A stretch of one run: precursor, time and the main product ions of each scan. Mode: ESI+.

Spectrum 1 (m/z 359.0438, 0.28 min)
359.0435 100
341.0317 2
315.0530 5
313.0379 2
301.0378 15
297.0422 1
288.0617 1
287.0584 17
283.0280 2
271.0640 2
270.0509 2
269.0480 55
257.0481 8
255.0325 8
243.0326 2
241.0168 1
228.0220 1
226.0066 3
204.0242 15
199.9904 20
191.0396 1
189.0610 2
178.0086 2
175.0453 2
160.0343 4
146.0186 5
138.0524 4
134.0188 5
132.0030 10
96.9215 1
80.9480 1
62.9821 10

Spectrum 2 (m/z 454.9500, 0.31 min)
454.9492 10
418.9815 30
408.9850 3
397.9948 4
396.9905 100
381.0248 3
327.3694 2
287.7632 2
244.8707 3
162.0506 3
142.9939 2
112.8957 2
96.9216 7
80.9479 44

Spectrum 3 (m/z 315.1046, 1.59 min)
216.1231 100
182.0412 57
134.8858 50
121.0448 45
85.9133 40

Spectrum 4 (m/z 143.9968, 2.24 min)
143.9969 2
138.9912 1
125.9868 1
122.0191 64
121.9661 1
121.0272 1
120.9808 11
120.0235 57
102.9702 24
102.9483 1
102.0128 4
97.0075 22
88.0229 1
84.9597 100
79.0180 2
78.9971 4
71.0163 1
60.9870 1
60.9581 1
56.9651 2

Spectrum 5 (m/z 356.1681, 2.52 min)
356.1693 100
251.5363 2
116.4416 2
105.2659 2
74.9856 2
67.4898 2
58.8739 2
52.3131 2

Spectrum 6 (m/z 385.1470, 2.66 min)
385.1473 100
233.8150 3
220.1336 28
128.0332 4

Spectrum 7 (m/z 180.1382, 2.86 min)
180.1379 65
174.9840 2
166.0774 12
165.0692 4
148.9618 3
140.0677 5
139.9880 4
135.0334 2
135.0079 3
134.0122 35
123.0678 3
121.1010 3
116.9719 20
116.0018 47
113.9634 3
97.9913 36
61.9548 2
56.9652 100

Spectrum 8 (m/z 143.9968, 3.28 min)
134.0121 1
122.0191 94
121.9656 4
120.9807 13
120.0235 65
104.0086 2
102.9702 23
102.8833 1
102.0132 1
98.0968 1
97.0075 28
88.9821 1
88.0232 6
84.9597 100
79.0180 11
78.9971 5
71.9521 1
60.9581 8
56.9653 3

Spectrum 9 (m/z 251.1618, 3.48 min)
251.1615 100
247.0846 6
229.0744 7
83.1080 3

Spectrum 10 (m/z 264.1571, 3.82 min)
264.1564 100
240.9102 9
232.1698 14
109.0641 7

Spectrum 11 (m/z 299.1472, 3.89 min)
299.1454 100
111.0439 18
69.0340 5
55.0547 4

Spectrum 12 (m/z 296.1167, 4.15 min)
296.1159 6
291.1114 51
273.1016 64
255.0895 52
250.9378 66
232.9280 100
222.9444 11
214.9178 12
207.0364 7
204.9325 12
84.9600 9

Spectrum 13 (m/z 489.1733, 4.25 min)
461.1462 6
443.1406 100
425.1307 25
407.1183 12
363.1851 8
345.1754 11
327.1646 8
195.9594 10
190.9532 26
172.9426 35
154.9322 7
144.9829 6
96.9585 5
65.0901 6
58.8875 5
54.0812 4

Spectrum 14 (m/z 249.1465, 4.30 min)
249.1458 100
226.9545 11
142.7643 9
125.6472 7
70.4692 7
62.3933 7
55.5941 6

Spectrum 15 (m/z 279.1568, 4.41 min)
279.1563 100
199.0622 3
149.0235 4
80.9480 14
52.0340 2

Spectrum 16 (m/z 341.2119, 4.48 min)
341.2137 100
323.1995 32
295.2043 8
191.0701 9
185.0965 10
177.1275 9
173.0966 11
161.0966 9
161.0600 9
159.1169 8
159.0803 26
157.0648 9
151.0393 24
149.1322 10
147.1166 8
147.0801 47
145.0645 31
135.1167 62
133.1011 18
133.0649 45
123.0803 8
121.1012 69
121.0649 10
119.0853 11
107.0853 31
107.0492 35
105.0698 9
95.0856 35
93.0699 55
91.0541 23
85.0282 9
81.0700 56
79.0545 33
69.0338 8
67.0545 32
55.0546 20

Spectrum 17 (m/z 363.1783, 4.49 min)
363.1776 100
198.0860 7
98.0656 7
69.0452 13

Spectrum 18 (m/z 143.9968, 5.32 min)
134.0121 2
122.0191 78
121.9660 100
120.9805 8
120.9647 9
120.0236 25
103.9555 8
103.0538 2
102.9702 16
97.0284 1
97.0076 14
88.0232 42
84.9598 66
79.0180 62
70.0127 7
62.9294 19
60.9581 8
56.9651 11

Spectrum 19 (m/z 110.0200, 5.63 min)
97.0096 2
96.0092 16
90.9476 3
88.0046 2
87.0041 100
86.0065 2
77.9989 7
72.9374 4
67.0545 5

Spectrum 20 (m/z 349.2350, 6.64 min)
349.2349 100
327.1842 9
196.8750 3
147.9265 3
62.0217 3

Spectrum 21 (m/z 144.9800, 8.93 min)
144.9815 4
121.9661 100
120.9648 3
103.9556 10
62.9294 21

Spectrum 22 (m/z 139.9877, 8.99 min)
139.9877 4
131.9744 2
117.9751 1
116.9718 100
113.9637 3
98.9612 8
98.0713 1
90.9476 2
75.9456 1
74.0965 3
72.9373 6
57.9352 18
56.9426 2

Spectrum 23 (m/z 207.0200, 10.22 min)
184.0016 11
165.9909 7
156.9906 4
133.9746 37
116.9722 6
115.9640 100

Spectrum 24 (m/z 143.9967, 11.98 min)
134.0125 2
122.0191 36
121.9660 80
120.9804 8
120.9648 22
120.0235 10
119.9682 3
118.9672 3
116.9718 3
116.0018 1
103.9554 8
102.9701 18
98.0965 3
97.0284 4
97.0076 7
88.0231 73
84.9597 76
81.0144 1
80.0161 2
79.0180 100
78.9972 1
70.0128 14
62.9294 17
61.9281 5
60.9581 11
56.9652 16

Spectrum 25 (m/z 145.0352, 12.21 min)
145.0354 2
140.0297 1
123.0224 2
122.0191 100
121.9661 48
120.9806 2
120.9649 1
104.0086 2
103.9556 5
102.9702 3
99.0437 1
97.0076 10
85.9632 1
84.9598 13
78.9972 2
62.9294 11

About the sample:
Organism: Homo sapiens
Instrument: Q Exactive
Study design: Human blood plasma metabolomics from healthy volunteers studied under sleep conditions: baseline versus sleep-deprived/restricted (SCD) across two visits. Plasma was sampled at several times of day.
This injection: extract: methanol-water (4:1); method: C18 positive mode Q Exactive; clinical group: sleep deprivation; sampling clock time: 17:20; time: Visit1; material: blood plasma
Data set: ONR Primary - Human-Plasma
Tags: GNPS, metabolomics, sleep, humans
